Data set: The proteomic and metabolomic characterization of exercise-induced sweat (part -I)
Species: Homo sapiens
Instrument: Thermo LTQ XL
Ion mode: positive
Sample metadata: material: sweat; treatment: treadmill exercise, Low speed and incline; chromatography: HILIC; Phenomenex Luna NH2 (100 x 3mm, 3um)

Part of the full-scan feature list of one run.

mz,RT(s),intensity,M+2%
186.870,179,1.4e5,-
92.110,179,1.1e6,-
427.160,179,2.4e5,-
133.105,179,5.0e5,-
186.868,181,1.4e5,-
409.152,183,1.7e5,-
86.096,184,7.6e5,-
427.162,185,1.9e5,-
62.060,186,4.8e5,-
186.880,186,1.5e5,-
186.886,189,1.4e5,-
139.050,194,1.6e5,-
116.070,195,1.4e5,-
409.154,199,1.8e5,-
186.878,199,1.4e5,-
155.069,202,2.7e5,-
122.081,203,1.7e5,-
150.058,204,4.2e5,-
156.072,204,5.3e6,-
109.063,204,1.8e5,-
158.068,205,2.8e5,-
138.048,205,3.4e5,-
409.153,207,1.5e5,-
217.095,209,1.3e5,-
139.050,213,1.4e5,-
409.152,213,1.2e5,-
125.938,216,1.7e5,-
84.911,216,1.9e5,-
409.151,217,1.4e5,-
206.101,218,3.6e5,-
188.070,218,5.4e5,-
205.097,218,2.9e6,-
427.159,219,2.2e5,-
72.081,220,6.1e5,-
118.086,221,7.0e6,-
77.091,221,5.6e5,-
124.100,221,5.3e6,-
115.086,222,1.3e5,-
176.114,223,1.6e5,-
123.096,223,1.3e5,-
117.074,223,5.6e5,-
86.096,224,1.3e5,-
75.075,224,2.3e5,-
122.084,224,1.1e7,-
116.070,224,1.1e7,-
121.081,224,4.2e5,-
70.065,226,2.8e5,-
186.872,226,1.5e5,-
292.846,232,2.0e5,-
186.865,233,1.8e5,-
79.982,236,1.9e5,-
124.922,238,2.6e5,-
80.986,238,1.9e5,-
122.924,239,1.6e6,-
290.847,239,9.5e5,-
79.997,240,1.7e5,-
206.886,241,1.2e6,-
80.993,242,8.9e5,-
208.884,242,2.8e5,-
79.990,243,3.7e7,-
81.988,243,3.0e6,-
292.845,243,2.8e5,-
72.081,243,1.2e5,-
115.086,245,3.3e5,-
186.885,245,1.3e5,-
186.869,247,1.4e5,-
277.102,251,1.3e5,-
233.077,251,1.4e5,-
268.020,252,2.2e5,-
186.867,252,1.6e5,-
174.085,253,1.2e5,-
192.108,253,1.8e6,-
182.081,253,1.4e6,-
257.992,253,1.8e5,-
186.880,254,1.4e5,-
72.081,262,1.2e5,-
86.096,263,1.3e5,-
105.042,264,1.3e5,-
233.078,267,1.6e5,-
186.888,273,1.4e5,-
176.139,277,1.3e5,-
118.086,278,2.0e6,-
235.165,278,6.9e5,-
122.084,279,1.4e5,-
174.938,280,1.6e5,-
242.925,281,2.7e5,-
64.025,284,1.4e5,-
105.042,284,1.2e7,-
498.900,284,3.8e5,-
226.951,284,8.9e6,-
158.964,284,7.3e6,-
90.976,284,5.0e6,-
132.003,284,1.3e6,-
106.045,284,5.8e5,-
294.939,285,2.3e6,-
65.013,285,2.8e5,-
363.930,285,1.4e5,-
64.016,286,6.2e7,-
430.913,286,9.0e5,-
362.926,286,1.9e6,-
90.091,286,1.6e5,-
186.863,286,1.6e5,-
62.060,287,1.3e5,-
136.982,288,2.3e5,-
64.023,288,1.7e5,-
64.010,289,2.4e5,-
122.084,289,1.3e5,-
199.991,290,1.3e5,-
64.020,290,4.3e5,-
115.086,294,5.1e5,-
90.091,294,1.8e5,-
124.100,295,1.3e5,-
186.876,296,1.3e5,-
186.865,298,1.8e5,-
87.091,307,1.2e5,-
164.029,310,1.7e5,-
120.065,314,4.8e5,-
125.076,314,1.7e5,-
124.100,316,1.3e5,-
186.883,318,1.4e5,-
125.076,325,1.8e5,-
409.147,326,1.5e5,-
427.158,327,2.4e5,-
409.152,327,1.4e5,-
186.879,327,1.5e5,-
162.112,328,4.8e5,-
90.055,328,5.2e6,-
427.162,328,2.1e5,-
94.062,329,9.8e5,-
65.019,338,1.3e5,-
186.884,340,1.5e5,-
150.014,344,2.5e5,-
132.076,345,3.9e5,-
106.049,346,2.0e6,-
133.060,346,8.9e5,-
177.024,347,1.5e5,-
147.076,349,2.0e5,-
75.100,351,1.3e5,-
247.140,352,4.1e5,-
87.091,353,2.3e5,-
195.122,353,1.7e5,-
72.081,354,1.4e5,-
76.039,356,1.0e6,-
79.043,356,1.3e5,-
65.019,357,1.3e5,-
124.086,358,1.3e5,-
186.874,359,1.6e5,-
90.091,363,1.5e5,-
139.119,363,1.6e5,-
186.875,363,1.8e5,-
267.108,364,4.1e5,-
72.081,364,1.4e5,-
90.091,365,1.3e5,-
124.087,366,1.2e5,-
75.100,368,1.3e5,-
186.867,369,1.4e5,-
261.144,371,1.6e5,-
186.883,371,1.5e5,-
72.081,371,1.5e5,-
90.091,372,1.8e5,-
186.871,376,1.9e5,-
74.060,376,2.3e5,-
75.100,377,1.8e5,-
86.096,377,1.3e5,-
286.150,378,3.1e5,-
176.103,379,1.5e7,-
159.076,379,2.7e6,-
198.084,379,4.5e5,-
351.199,379,2.6e5,-
186.873,380,1.5e5,-
76.039,381,1.4e5,-
195.122,381,1.6e5,-
147.076,381,1.4e5,-
186.878,382,1.7e5,-
76.039,382,1.3e5,-
177.087,383,1.5e5,-
124.087,383,1.5e5,-
75.099,385,1.5e5,-
72.081,385,1.5e5,-
168.076,386,1.4e6,-
153.071,386,1.4e5,-
154.074,387,3.2e6,-
148.060,387,3.0e6,-
136.064,387,1.8e5,-
186.889,387,1.9e5,-
130.049,387,2.1e5,-
149.064,387,1.6e5,-
173.092,387,1.3e5,-
75.100,389,1.3e5,-
195.123,390,1.4e5,-
124.087,390,1.5e5,-
157.080,390,6.9e5,-
110.071,390,3.5e5,-
156.076,391,1.1e7,-
164.084,391,1.4e5,-
165.088,391,3.1e6,-
116.070,393,1.8e5,-
195.122,394,1.2e5,-
186.864,395,1.5e5,-
86.096,395,1.4e5,-
134.044,396,7.3e5,-
139.055,396,5.8e5,-
186.866,397,1.7e5,-
72.081,397,1.4e5,-
75.100,397,2.1e5,-
90.091,398,1.5e5,-
163.071,399,1.6e5,-
133.061,399,1.4e5,-
124.087,400,1.5e5,-
139.119,401,1.4e5,-
249.108,401,2.2e5,-
116.070,403,1.6e5,-
186.888,403,1.6e5,-
195.122,404,2.1e5,-
86.096,406,1.3e5,-
90.091,407,1.6e5,-
186.864,408,1.6e5,-
205.081,409,2.6e5,-
139.119,409,1.7e5,-
90.091,410,1.5e5,-
235.092,410,2.5e5,-
72.080,411,1.2e5,-
186.879,411,1.6e5,-
75.100,412,1.6e5,-
75.100,414,1.2e5,-
72.080,414,1.3e5,-
186.880,415,1.9e5,-
139.119,415,1.9e5,-
116.070,416,2.1e5,-
186.875,417,2.0e5,-
72.081,417,1.2e5,-
75.100,418,1.5e5,-
72.080,419,1.6e5,-
124.086,420,1.4e5,-
119.117,422,1.4e5,-
90.091,424,1.7e5,-
186.884,424,1.8e5,-
186.873,425,2.2e5,-
124.087,425,1.5e5,-
75.100,427,1.6e5,-
90.091,428,1.6e5,-
195.122,429,1.8e5,-
72.081,429,1.6e5,-
75.100,429,1.5e5,-
83.060,430,1.2e5,-
139.119,430,1.4e5,-
124.087,430,1.3e5,-
175.119,432,1.1e7,-
349.230,432,5.4e5,-
184.122,432,3.2e5,-
359.239,432,5.0e5,-
185.127,433,6.9e6,-
249.045,433,1.2e6,-
139.119,433,1.3e5,-
227.114,436,2.1e5,-
75.099,436,1.8e5,-
195.123,437,2.1e5,-
90.091,437,1.2e5,-
175.119,441,5.4e5,-
186.874,441,1.6e5,-
147.113,441,5.2e6,-
137.103,441,7.3e5,-
243.110,441,1.3e5,-
155.127,442,8.4e6,-
130.086,442,5.0e5,-
154.124,442,2.4e5,-
139.119,443,1.3e5,-
90.092,444,2.1e5,-
116.070,445,1.3e6,-
133.097,445,9.6e6,-
285.119,445,4.2e5,-
124.087,445,1.4e5,-
156.076,446,3.4e5,-
70.065,446,2.2e5,-
115.086,446,1.6e6,-
246.156,446,1.9e5,-
90.091,449,1.2e5,-
87.091,449,2.2e5,-
195.122,449,1.8e5,-
75.099,450,1.8e5,-
213.098,451,2.6e5,-
86.096,452,1.4e5,-
186.874,455,1.8e5,-
90.092,455,1.4e5,-
72.081,456,1.7e5,-
75.100,456,1.3e5,-
186.874,458,1.9e5,-
90.091,459,1.6e5,-
139.119,460,1.3e5,-
116.070,461,1.7e5,-
133.097,462,1.7e5,-
70.065,463,1.2e5,-
74.060,465,2.5e5,-
75.100,467,1.5e5,-
116.070,470,1.7e5,-
75.100,471,1.6e5,-
186.883,471,1.8e5,-
73.076,471,1.5e5,-
124.087,473,1.4e5,-
90.091,474,1.5e5,-
72.081,474,1.3e5,-
75.100,475,2.2e5,-
75.100,478,1.5e5,-
72.080,478,1.5e5,-
186.864,480,1.9e5,-
124.087,481,1.4e5,-
186.871,482,1.8e5,-
86.096,485,1.3e5,-
90.091,489,1.5e5,-
116.070,490,1.9e5,-
151.035,492,2.3e6,15
110.008,492,2.5e5,-
87.091,493,2.3e5,-
86.096,495,1.5e5,-
75.100,496,1.8e5,-
124.087,496,1.5e5,-
139.118,497,1.3e5,-
90.091,498,1.6e5,-
116.070,498,1.8e5,-
195.122,502,2.1e5,-
116.070,502,1.6e5,-
115.086,503,2.1e5,-
186.879,503,1.9e5,-
124.087,506,1.4e5,-
195.122,509,2.3e5,-
72.081,510,1.5e5,-
90.091,510,1.4e5,-
186.880,513,2.1e5,-
115.086,513,2.0e5,-
116.070,515,1.7e5,-
75.100,515,1.5e5,-
86.096,515,1.3e5,-
75.100,516,1.5e5,-
72.080,516,1.4e5,-
115.086,517,1.3e5,-
124.086,519,1.3e5,-
116.070,520,1.9e5,-
86.096,523,1.5e5,-
75.100,523,1.4e5,-
87.091,525,1.9e5,-
75.100,525,1.5e5,-
195.122,526,2.0e5,-
186.870,530,1.8e5,-
75.099,532,1.8e5,-
73.076,532,1.3e5,-
87.091,533,1.8e5,-
75.100,534,1.7e5,-
90.091,535,1.3e5,-
86.096,538,1.6e5,-
116.070,538,1.9e5,-
116.070,540,1.7e5,-
72.080,540,1.6e5,-
115.086,540,1.4e5,-
87.091,541,2.2e5,-
186.879,544,2.1e5,-
75.099,546,2.0e5,-
75.099,550,1.3e5,-
186.874,551,2.4e5,-
74.096,553,3.6e6,-
116.070,554,2.0e5,-
75.100,555,1.7e5,-
186.854,555,1.5e5,-
186.878,558,2.0e5,-
195.122,561,2.1e5,-
116.070,562,1.5e5,-
186.873,562,1.9e5,-
87.091,562,2.0e5,-
75.100,564,1.6e5,-
186.892,565,1.8e5,-
116.070,567,1.3e5,-
195.122,571,2.0e5,-
186.875,572,2.2e5,-
75.100,575,1.6e5,-
195.122,576,2.0e5,-
87.091,576,2.1e5,-
74.060,579,2.6e5,-
73.076,581,1.5e5,-
87.091,581,2.0e5,-
186.863,582,2.1e5,-
88.075,582,4.8e5,-
195.122,585,2.3e5,-
186.883,587,1.8e5,-
87.092,588,1.9e5,-
186.858,590,1.6e5,-
75.099,592,1.6e5,-
116.070,595,1.5e5,-
87.091,600,2.4e5,-
87.091,603,1.8e5,-
195.122,605,2.3e5,-
74.060,606,2.7e5,-
87.091,611,1.4e5,-
195.122,611,2.1e5,-
87.091,613,1.8e5,-
86.096,613,1.5e5,-
116.070,614,1.3e5,-
195.122,615,1.8e5,-
75.100,615,1.6e5,-
87.092,616,1.4e5,-
100.112,616,7.7e5,-
195.122,618,2.3e5,-
